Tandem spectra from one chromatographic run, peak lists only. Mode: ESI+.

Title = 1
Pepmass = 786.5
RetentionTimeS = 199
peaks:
(117.1 13) | (124.1 4) | (133.1 5) | (141.2 13) | (161.1 5)
(168.0 5) | (177.1 5) | (189.1 6) | (199.1 9) | (202.9 5)
(205.1 5) | (215.2 6) | (221.1 6) | (221.2 8) | (235.1 7)
(235.2 5) | (243.7 5) | (257.2 5) | (257.2 7) | (272.9 5)
(301.2 7) | (320.9 5) | (389.2 5) | (403.2 5) | (417.2 5)
(475.3 5) | (504.3 5) | (521.3 6) | (545.4 5) | (558.2 5)
(679.4 5) | (739.5 6) | (784.6 5) | (786.2 6) | (786.5 100)
(786.8 6)
END

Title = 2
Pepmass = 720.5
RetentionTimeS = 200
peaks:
(117.1 8) | (124.1 6) | (129.1 7) | (133.1 8) | (141.2 9)
(147.1 9) | (149.0 7) | (152.1 6) | (155.1 6) | (169.6 7)
(171.2 6) | (175.1 6) | (191.1 8) | (195.1 6) | (199.2 8)
(205.1 7) | (219.2 7) | (235.2 9) | (260.8 6) | (265.0 7)
(279.2 6) | (280.2 6) | (301.3 9) | (317.2 7) | (373.2 6)
(375.2 7) | (387.2 6) | (423.2 6) | (425.2 6) | (429.3 6)
(678.4 7) | (679.4 7) | (709.7 6) | (711.4 7) | (718.5 10)
(720.5 100)
END

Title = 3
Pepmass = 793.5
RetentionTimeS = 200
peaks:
(103.1 8) | (117.1 5) | (125.2 4) | (133.1 10) | (157.1 4)
(166.1 4) | (176.0 5) | (177.1 13) | (199.2 4) | (208.7 4)
(223.1 5) | (227.1 5) | (233.2 5) | (235.2 6) | (245.6 5)
(247.8 5) | (257.2 7) | (305.1 5) | (309.2 7) | (329.2 6)
(331.2 5) | (367.3 5) | (375.2 5) | (397.3 5) | (401.2 5)
(489.3 6) | (536.3 5) | (539.3 5) | (582.3 5) | (723.4 9)
(790.1 8) | (790.5 6) | (791.1 7) | (791.5 6) | (793.4 4)
(793.5 100)
END

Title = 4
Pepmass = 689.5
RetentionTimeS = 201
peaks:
(117.1 44) | (133.1 70) | (141.2 100) | (146.6 43) | (158.1 97)
(166.1 48) | (177.1 70) | (178.1 38) | (199.1 62) | (201.1 43)
(205.6 37) | (215.2 44) | (229.2 52) | (257.2 46) | (268.7 38)
(302.2 64) | (323.2 42) | (331.2 48) | (345.2 48) | (353.3 52)
(359.2 38) | (375.1 38) | (389.2 59) | (395.3 39) | (433.3 47)
(475.3 57) | (487.3 53) | (561.3 39) | (611.8 39) | (621.4 43)
(622.4 40) | (679.4 61) | (687.4 72) | (687.5 50) | (687.8 54)
(689.5 75)
END

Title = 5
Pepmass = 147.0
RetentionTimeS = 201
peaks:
(45.8 7) | (53.2 9) | (59.3 4) | (64.6 6) | (64.9 8)
(69.2 7) | (81.9 5) | (85.2 6) | (86.3 5) | (86.5 6)
(95.5 8) | (100.8 7) | (104.0 100) | (104.0 6) | (105.9 40)
(112.9 5) | (115.3 5) | (117.7 7) | (119.0 7) | (119.1 6)
(120.5 5) | (122.0 84) | (123.0 6) | (124.0 83) | (125.0 11)
(125.8 6) | (127.0 7) | (128.9 6) | (129.0 8) | (131.0 6)
(132.0 82) | (132.8 5) | (133.0 12) | (133.1 5) | (134.0 66)
(135.0 7)
END

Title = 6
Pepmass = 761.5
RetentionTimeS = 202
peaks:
(55.6 3) | (133.1 7) | (138.5 4) | (141.1 3) | (141.2 4)
(144.1 6) | (147.1 5) | (171.2 4) | (173.1 3) | (177.1 7)
(187.1 4) | (191.0 4) | (196.5 4) | (199.1 7) | (199.1 4)
(199.2 7) | (214.7 3) | (221.1 4) | (235.2 4) | (236.7 4)
(279.2 5) | (328.6 4) | (345.2 4) | (347.2 4) | (389.2 4)
(478.3 4) | (699.9 4) | (719.9 8) | (723.9 4) | (725.4 4)
(737.9 6) | (757.5 4) | (759.0 5) | (759.5 5) | (761.4 4)
(761.5 100)
END

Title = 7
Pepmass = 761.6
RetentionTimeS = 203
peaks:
(62.8 6) | (117.1 15) | (141.2 7) | (175.1 6) | (177.1 6)
(191.1 9) | (199.2 9) | (207.8 7) | (228.1 6) | (229.2 8)
(235.2 7) | (257.2 7) | (294.2 9) | (347.2 10) | (355.8 6)
(387.2 10) | (431.3 8) | (435.3 6) | (533.7 7) | (535.3 6)
(536.3 7) | (559.4 7) | (587.4 6) | (593.3 6) | (646.6 6)
(676.0 7) | (720.9 7) | (721.9 6) | (722.9 6) | (737.5 9)
(737.9 15) | (739.9 8) | (741.9 6) | (761.4 6) | (761.5 6)
(761.6 100)
END

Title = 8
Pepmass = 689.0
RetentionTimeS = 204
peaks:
(113.1 38) | (115.1 48) | (117.1 74) | (133.1 80) | (143.1 50)
(147.1 64) | (160.6 38) | (163.4 43) | (164.4 34) | (166.1 36)
(167.1 37) | (177.1 100) | (188.1 42) | (199.1 35) | (199.2 42)
(202.1 37) | (204.1 34) | (214.1 38) | (218.1 35) | (219.8 36)
(221.1 34) | (235.8 36) | (286.2 34) | (291.3 50) | (308.2 40)
(324.2 35) | (344.2 37) | (374.3 36) | (395.3 50) | (415.3 35)
(437.3 39) | (448.2 39) | (465.8 35) | (524.2 40) | (622.0 35)
(663.4 57)
END

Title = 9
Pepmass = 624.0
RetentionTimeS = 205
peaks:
(274.9 1) | (332.0 2) | (352.0 1) | (394.0 3) | (414.0 2)
(416.0 2) | (456.0 3) | (476.0 3) | (478.0 4) | (540.0 11)
(541.0 2) | (558.0 3) | (622.0 100) | (624.0 3)
END

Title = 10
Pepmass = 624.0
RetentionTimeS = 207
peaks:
(289.9 2) | (309.9 1) | (332.0 2) | (352.0 1) | (394.0 4)
(396.0 2) | (414.0 3) | (416.0 2) | (456.0 3) | (458.0 1)
(476.0 4) | (478.0 5) | (540.0 14) | (541.0 2) | (558.0 5)
(622.0 100) | (624.0 3)
END

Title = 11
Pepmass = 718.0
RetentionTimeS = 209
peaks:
(117.1 94) | (117.1 59) | (133.1 96) | (144.1 72) | (146.1 60)
(150.6 63) | (151.0 60) | (156.2 61) | (157.1 70) | (157.7 69)
(157.9 66) | (175.1 96) | (175.1 62) | (177.1 83) | (190.1 61)
(199.2 61) | (209.0 64) | (237.1 70) | (257.2 60) | (257.2 81)
(287.2 64) | (295.9 62) | (308.2 64) | (315.2 72) | (323.2 64)
(329.2 65) | (333.2 61) | (389.3 68) | (426.8 60) | (450.3 67)
(489.3 69) | (555.4 61) | (576.4 100) | (578.9 66) | (634.4 65)
(714.5 73)
END

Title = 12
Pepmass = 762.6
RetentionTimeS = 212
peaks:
(82.0 62) | (84.4 55) | (124.1 50) | (134.0 56) | (139.1 52)
(147.0 59) | (151.1 54) | (161.1 49) | (177.1 70) | (188.1 48)
(199.2 51) | (214.1 49) | (221.2 53) | (227.1 64) | (243.1 50)
(243.2 71) | (272.2 87) | (307.1 47) | (414.3 49) | (469.3 53)
(477.3 54) | (525.3 49) | (540.0 78) | (542.3 51) | (547.3 47)
(678.0 48) | (686.1 62) | (696.0 61) | (717.9 77) | (719.9 90)
(721.9 89) | (722.9 56) | (723.9 52) | (737.9 100) | (739.9 66)
(762.6 66)
END

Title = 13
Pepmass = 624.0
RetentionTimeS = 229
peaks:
(289.9 1) | (332.0 2) | (352.0 1) | (394.0 3) | (414.0 2)
(416.0 2) | (456.0 2) | (476.0 3) | (478.0 5) | (540.0 12)
(541.0 2) | (558.0 4) | (622.0 100) | (624.0 3)
END

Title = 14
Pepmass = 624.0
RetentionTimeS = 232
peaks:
(332.0 1) | (352.0 2) | (394.0 4) | (414.0 2) | (416.0 2)
(456.0 2) | (476.0 3) | (478.0 5) | (540.0 12) | (541.0 1)
(558.0 4) | (622.0 100) | (624.0 2)
END

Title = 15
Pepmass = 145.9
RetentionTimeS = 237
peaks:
(52.1 7) | (54.4 7) | (59.1 4) | (61.9 11) | (69.3 7)
(93.5 6) | (94.4 6) | (102.9 8) | (104.0 100) | (105.0 5)
(105.1 4) | (106.0 35) | (107.5 4) | (113.0 9) | (115.4 5)
(122.0 72) | (123.0 5) | (123.5 11) | (124.0 67) | (124.0 6)
(124.0 5) | (128.1 8) | (129.0 7) | (131.1 5) | (132.0 64)
(132.9 6) | (133.0 5) | (134.0 51) | (134.0 8)
END

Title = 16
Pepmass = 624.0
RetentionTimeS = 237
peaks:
(332.0 2) | (352.0 1) | (394.0 3) | (414.0 2) | (416.0 1)
(456.0 2) | (476.0 3) | (478.0 5) | (540.0 10) | (541.0 1)
(558.0 3) | (622.0 100) | (624.0 2)
END

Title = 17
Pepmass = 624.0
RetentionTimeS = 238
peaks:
(289.9 2) | (332.0 2) | (352.0 1) | (394.0 3) | (414.0 2)
(416.0 2) | (456.0 3) | (476.0 3) | (478.0 5) | (540.0 14)
(541.0 2) | (558.0 5) | (622.0 100) | (624.0 2)
END

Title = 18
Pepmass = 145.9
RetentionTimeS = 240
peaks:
(47.9 6) | (52.9 5) | (54.3 8) | (76.1 8) | (76.5 5)
(84.5 6) | (89.8 9) | (91.0 10) | (95.6 5) | (97.0 7)
(97.2 4) | (100.0 8) | (101.5 5) | (102.9 5) | (104.0 56)
(105.0 7) | (106.0 39) | (106.0 11) | (107.0 6) | (122.0 100)
(123.8 5) | (124.0 45) | (125.0 6) | (131.8 6) | (132.0 89)
(134.0 40)
END

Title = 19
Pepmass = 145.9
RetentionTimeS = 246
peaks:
(59.3 10) | (65.8 6) | (72.6 7) | (78.8 8) | (80.2 11)
(89.9 7) | (91.8 12) | (93.4 8) | (93.4 8) | (95.0 6)
(102.9 8) | (104.0 43) | (105.8 10) | (106.0 52) | (106.1 6)
(106.5 10) | (113.0 21) | (117.0 9) | (119.0 8) | (121.8 5)
(122.0 100) | (123.0 8) | (123.9 6) | (124.0 71) | (125.0 8)
(131.0 11) | (132.0 87) | (132.0 8) | (133.0 8) | (134.0 32)
(134.9 6) | (135.0 9) | (137.1 8)
END

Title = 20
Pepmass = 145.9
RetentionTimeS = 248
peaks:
(46.5 11) | (62.3 7) | (68.3 12) | (99.0 9) | (103.0 10)
(104.0 51) | (105.1 10) | (106.0 39) | (107.0 7) | (111.0 10)
(113.0 7) | (115.0 9) | (118.0 8) | (119.0 6) | (122.0 100)
(122.0 5) | (123.0 9) | (123.7 10) | (123.9 11) | (124.0 54)
(125.0 20) | (125.7 7) | (128.9 8) | (132.0 52) | (134.0 61)
END

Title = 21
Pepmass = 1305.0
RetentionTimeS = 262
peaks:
(194.9 6) | (286.9 4) | (302.8 4) | (302.9 5) | (341.0 4)
(365.8 4) | (385.9 4) | (572.8 4) | (622.0 12) | (637.9 4)
(665.9 4) | (681.9 7) | (684.0 17) | (684.2 5) | (686.0 10)
(686.1 7) | (701.8 5) | (702.0 100) | (702.0 7) | (703.0 9)
(704.0 60) | (705.0 4) | (706.0 5) | (706.7 4) | (712.0 21)
(713.9 5) | (723.8 4) | (750.3 5) | (757.3 6) | (934.5 5)
(985.4 5) | (1001.7 4) | (1068.0 7) | (1080.0 7) | (1147.8 5)
(1305.0 17)
END

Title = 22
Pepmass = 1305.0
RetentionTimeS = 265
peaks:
(159.0 5) | (332.1 5) | (337.0 6) | (471.2 7) | (473.9 6)
(475.9 6) | (493.1 5) | (522.4 7) | (602.0 5) | (609.7 6)
(622.0 14) | (663.9 8) | (682.0 9) | (684.0 34) | (684.1 6)
(684.9 8) | (686.0 7) | (687.0 8) | (702.0 100) | (702.4 5)
(703.0 14) | (704.0 62) | (705.0 20) | (706.3 6) | (712.0 19)
(713.9 10) | (715.0 5) | (725.0 6) | (735.6 5) | (807.2 5)
(819.0 5) | (863.0 7) | (887.0 5) | (929.2 7) | (1037.2 5)
(1305.0 26)
END

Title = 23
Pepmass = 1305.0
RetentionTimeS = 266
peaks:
(139.7 5) | (204.9 5) | (239.2 5) | (280.1 5) | (318.9 5)
(440.2 4) | (575.9 4) | (582.0 4) | (585.9 7) | (603.9 4)
(611.1 4) | (621.7 5) | (621.9 5) | (622.0 7) | (638.4 5)
(682.0 5) | (682.9 7) | (683.8 5) | (683.9 5) | (683.9 10)
(684.0 5) | (685.9 9) | (702.0 100) | (702.1 8) | (702.1 5)
(703.0 23) | (704.0 53) | (705.0 17) | (706.0 4) | (712.0 19)
(712.9 5) | (714.0 10) | (802.2 5) | (845.0 5) | (1202.5 8)
(1305.0 13)
END

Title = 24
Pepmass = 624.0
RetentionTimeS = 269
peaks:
(289.9 1) | (332.0 2) | (352.0 1) | (394.0 3) | (414.0 2)
(416.0 2) | (456.0 2) | (476.0 3) | (478.0 5) | (540.0 12)
(541.0 1) | (558.0 4) | (622.0 100) | (624.0 2)
END

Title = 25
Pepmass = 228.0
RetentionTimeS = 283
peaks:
(53.7 12) | (75.7 14) | (91.0 10) | (98.0 100) | (98.0 13)
(99.0 13) | (100.9 37) | (101.0 21) | (105.9 11) | (114.0 20)
(115.0 10) | (117.9 28) | (118.0 11) | (118.9 53) | (126.0 10)
(127.0 9) | (128.9 28) | (135.9 10) | (137.0 10) | (139.0 11)
(140.0 9) | (142.0 38) | (145.9 70) | (146.9 9) | (148.1 12)
(152.6 14) | (156.9 10) | (163.9 62) | (166.0 10) | (167.9 11)
(169.9 10) | (171.0 9) | (171.0 10) | (187.0 10) | (187.0 11)
(188.0 9)
END

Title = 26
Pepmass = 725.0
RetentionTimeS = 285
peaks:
(152.1 10) | (200.5 10) | (289.0 9) | (316.8 11) | (317.9 11)
(381.5 10) | (389.3 11) | (412.8 9) | (452.8 14) | (475.2 11)
(504.1 12) | (513.7 10) | (550.8 10) | (573.0 11) | (577.9 10)
(582.0 17) | (601.9 11) | (602.0 14) | (613.6 11) | (619.9 12)
(622.0 23) | (627.8 12) | (637.9 14) | (638.1 10) | (674.3 10)
(682.0 28) | (683.7 10) | (683.9 26) | (690.6 13) | (702.0 100)
(703.0 16) | (704.0 43) | (705.0 11) | (711.9 31) | (714.0 21)
(725.0 11)
END

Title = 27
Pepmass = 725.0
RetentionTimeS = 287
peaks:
(109.1 8) | (209.0 10) | (354.8 9) | (378.8 9) | (381.7 9)
(424.3 8) | (432.9 10) | (452.1 10) | (490.8 8) | (508.6 8)
(523.7 9) | (541.3 9) | (573.9 9) | (575.8 9) | (575.9 14)
(582.0 29) | (602.0 20) | (616.8 9) | (622.0 17) | (661.9 12)
(665.9 14) | (669.0 10) | (678.0 9) | (682.0 15) | (683.9 21)
(684.2 10) | (684.9 10) | (686.0 14) | (702.0 100) | (703.0 13)
(704.0 63) | (705.0 20) | (712.0 21) | (712.1 11) | (713.9 26)
(725.0 11)
END

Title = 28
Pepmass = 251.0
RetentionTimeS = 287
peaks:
(94.6 8) | (98.0 8) | (100.9 10) | (116.0 100) | (118.0 19)
(134.0 30) | (142.9 11) | (144.0 9) | (144.9 10) | (153.0 12)
(160.9 10) | (167.9 9) | (168.9 10) | (168.9 13) | (172.1 13)
(174.9 9) | (176.0 12) | (179.9 11) | (180.9 10) | (183.9 12)
(185.9 11) | (187.0 9) | (187.9 12) | (188.9 10) | (190.9 9)
(193.0 10) | (197.9 12) | (202.1 9) | (202.9 14) | (205.2 10)
(205.9 10) | (206.9 13) | (208.9 9) | (224.9 12) | (236.4 13)
(237.1 11)
END

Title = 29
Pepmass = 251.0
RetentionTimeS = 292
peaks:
(56.8 8) | (71.7 7) | (95.5 9) | (100.0 8) | (105.1 8)
(114.0 7) | (115.0 7) | (115.0 7) | (115.9 6) | (116.0 100)
(117.0 9) | (118.0 8) | (124.1 7) | (128.9 8) | (134.0 48)
(152.9 7) | (160.0 7) | (166.9 8) | (167.0 8) | (171.0 7)
(177.9 7) | (180.9 6) | (185.0 6) | (185.9 8) | (187.9 9)
(190.9 9) | (195.4 7) | (203.9 11) | (205.9 8) | (207.9 7)
(208.9 7) | (209.9 6) | (212.4 7) | (214.9 6) | (217.1 7)
(227.0 7)
END

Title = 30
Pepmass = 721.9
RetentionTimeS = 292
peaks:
(146.1 11) | (170.0 11) | (210.9 10) | (217.1 12) | (217.9 11)
(351.0 10) | (381.2 13) | (381.5 11) | (443.8 11) | (452.8 10)
(472.7 10) | (507.9 16) | (534.9 16) | (555.1 10) | (560.6 10)
(562.0 12) | (563.0 13) | (572.9 10) | (576.3 11) | (582.0 16)
(599.0 10) | (602.0 21) | (603.6 11) | (622.0 17) | (640.7 13)
(656.1 13) | (657.9 10) | (679.1 10) | (682.0 23) | (683.9 12)
(689.0 11) | (702.0 100) | (707.0 10) | (712.0 29) | (718.3 11)
(721.9 11)
END

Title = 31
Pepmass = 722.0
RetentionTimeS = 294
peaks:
(130.0 9) | (135.0 10) | (152.9 10) | (310.9 11) | (328.9 9)
(330.8 9) | (356.9 11) | (365.9 12) | (373.5 8) | (375.8 8)
(425.2 8) | (444.8 9) | (490.8 10) | (498.8 12) | (540.0 14)
(572.5 10) | (582.0 10) | (585.2 10) | (608.4 8) | (610.7 10)
(622.0 28) | (630.6 10) | (632.6 9) | (650.6 10) | (662.0 10)
(663.9 9) | (664.6 9) | (681.9 12) | (682.0 8) | (684.0 14)
(696.0 14) | (702.0 100) | (703.0 10) | (704.0 9) | (706.6 10)
(711.9 22)
END

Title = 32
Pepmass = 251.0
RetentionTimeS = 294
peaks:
(51.5 13) | (66.6 12) | (81.5 8) | (83.3 10) | (100.0 9)
(114.0 10) | (116.0 100) | (118.0 12) | (125.1 8) | (134.0 46)
(135.0 10) | (150.9 7) | (156.4 10) | (162.9 8) | (165.0 11)
(167.9 18) | (185.0 10) | (186.4 8) | (187.9 7) | (190.9 8)
(191.0 7) | (193.4 11) | (195.0 9) | (195.0 8) | (197.7 8)
(201.4 9) | (205.9 10) | (208.9 8) | (208.9 12) | (211.9 8)
(222.0 8) | (224.0 12) | (224.9 11) | (226.0 12) | (226.9 12)
(231.0 9)
END

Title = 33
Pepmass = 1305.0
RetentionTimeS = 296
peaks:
(161.2 2) | (203.0 3) | (220.9 2) | (221.0 3) | (229.9 2)
(378.4 2) | (386.6 2) | (602.0 4) | (603.0 3) | (622.0 7)
(634.1 3) | (679.8 2) | (684.0 9) | (684.1 2) | (685.0 5)
(685.2 2) | (685.9 7) | (691.0 3) | (692.0 3) | (697.7 2)
(701.1 2) | (702.0 100) | (702.1 5) | (702.3 3) | (703.0 16)
(704.0 46) | (704.1 3) | (705.0 4) | (712.0 17) | (712.1 2)
(714.0 9) | (859.7 2) | (946.1 2) | (974.1 3) | (1012.0 2)
(1305.0 10)
END

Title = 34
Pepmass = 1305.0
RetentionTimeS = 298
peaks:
(120.0 2) | (143.9 3) | (268.9 4) | (316.1 2) | (324.9 3)
(333.9 2) | (377.9 2) | (409.9 2) | (511.7 3) | (582.0 4)
(624.7 3) | (665.0 3) | (682.0 3) | (683.9 17) | (685.0 7)
(685.9 7) | (702.0 100) | (702.0 4) | (702.1 3) | (703.0 18)
(703.8 2) | (704.0 47) | (705.0 5) | (706.0 2) | (712.0 24)
(713.0 3) | (713.9 11) | (714.9 2) | (807.5 3) | (917.2 3)
(925.9 3) | (980.6 2) | (1021.3 2) | (1148.1 3) | (1164.8 3)
(1305.0 22)
END

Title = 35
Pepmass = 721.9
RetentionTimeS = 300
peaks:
(66.4 10) | (161.1 7) | (192.9 8) | (194.9 9) | (219.0 8)
(330.8 8) | (363.8 8) | (384.8 10) | (418.9 7) | (421.8 8)
(453.7 7) | (478.3 8) | (502.6 9) | (515.9 12) | (531.8 8)
(538.0 8) | (540.0 11) | (543.0 8) | (573.9 11) | (577.0 9)
(582.0 14) | (582.1 9) | (611.3 13) | (622.0 25) | (623.0 7)
(661.9 8) | (662.8 8) | (682.0 16) | (683.9 14) | (692.9 8)
(702.0 100) | (702.0 8) | (703.0 18) | (709.9 7) | (710.9 7)
(712.0 10)
END

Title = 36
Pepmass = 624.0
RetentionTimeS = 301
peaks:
(289.9 1) | (332.0 2) | (352.0 1) | (394.0 3) | (414.0 2)
(416.0 2) | (456.0 2) | (476.0 3) | (478.0 5) | (540.0 11)
(541.0 2) | (558.0 4) | (622.0 100) | (624.0 2)
END

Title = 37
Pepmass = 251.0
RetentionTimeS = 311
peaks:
(60.0 9) | (108.0 7) | (114.0 17) | (115.0 15) | (116.0 100)
(117.0 9) | (118.0 11) | (119.0 8) | (132.0 11) | (133.0 8)
(134.0 32) | (138.0 7) | (149.9 8) | (150.9 7) | (152.0 9)
(153.0 8) | (158.0 7) | (173.1 7) | (173.9 10) | (174.9 7)
(178.9 8) | (185.0 7) | (185.9 8) | (187.9 7) | (189.0 9)
(192.0 7) | (193.9 7) | (199.4 9) | (202.2 7) | (203.9 14)
(209.0 8) | (211.0 8) | (214.9 7) | (217.9 8) | (224.9 8)
(225.9 8)
END

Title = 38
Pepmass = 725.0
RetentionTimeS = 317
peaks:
(123.0 11) | (152.4 8) | (155.0 13) | (192.9 9) | (235.0 9)
(324.0 10) | (350.9 11) | (375.3 11) | (376.1 9) | (456.0 9)
(488.7 10) | (493.1 9) | (493.9 10) | (518.8 8) | (561.1 8)
(582.0 10) | (582.2 9) | (583.0 9) | (601.9 9) | (602.0 10)
(617.9 12) | (622.0 11) | (661.5 9) | (664.0 10) | (682.0 26)
(683.9 13) | (685.9 14) | (691.9 10) | (702.0 100) | (703.0 19)
(703.1 9) | (704.0 42) | (705.0 8) | (712.0 35) | (712.0 9)
(714.0 12)
END

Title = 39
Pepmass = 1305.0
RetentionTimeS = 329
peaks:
(471.1 4) | (505.3 4) | (535.1 4) | (539.0 4) | (541.0 8)
(546.6 4) | (582.0 7) | (607.2 4) | (622.0 5) | (655.8 5)
(682.0 10) | (682.8 5) | (683.9 15) | (684.0 4) | (685.0 5)
(686.9 4) | (702.0 100) | (702.0 5) | (703.0 16) | (703.9 4)
(704.0 41) | (704.5 5) | (705.0 11) | (705.4 4) | (712.0 15)
(714.0 5) | (714.0 8) | (715.0 4) | (720.9 4) | (725.0 4)
(739.9 4) | (848.3 5) | (939.7 4) | (1048.6 4) | (1054.7 4)
(1305.0 22)
END

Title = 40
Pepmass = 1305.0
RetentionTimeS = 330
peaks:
(511.3 4) | (561.0 4) | (585.3 4) | (602.0 4) | (610.6 6)
(620.0 4) | (637.9 4) | (650.8 4) | (655.5 4) | (683.9 34)
(685.9 13) | (686.0 5) | (686.2 4) | (687.0 5) | (689.6 4)
(692.0 4) | (694.9 5) | (701.6 4) | (702.0 100) | (703.0 16)
(703.7 4) | (704.0 49) | (704.9 7) | (712.0 30) | (712.0 5)
(714.0 7) | (799.0 4) | (858.3 4) | (870.6 4) | (1024.5 4)
(1032.9 4) | (1047.0 4) | (1115.4 4) | (1267.9 4) | (1304.8 4)
(1305.0 20)
END

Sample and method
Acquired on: maXis
Sample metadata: run type: blank; method: aqueous extract, maXis
Data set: Human dataset
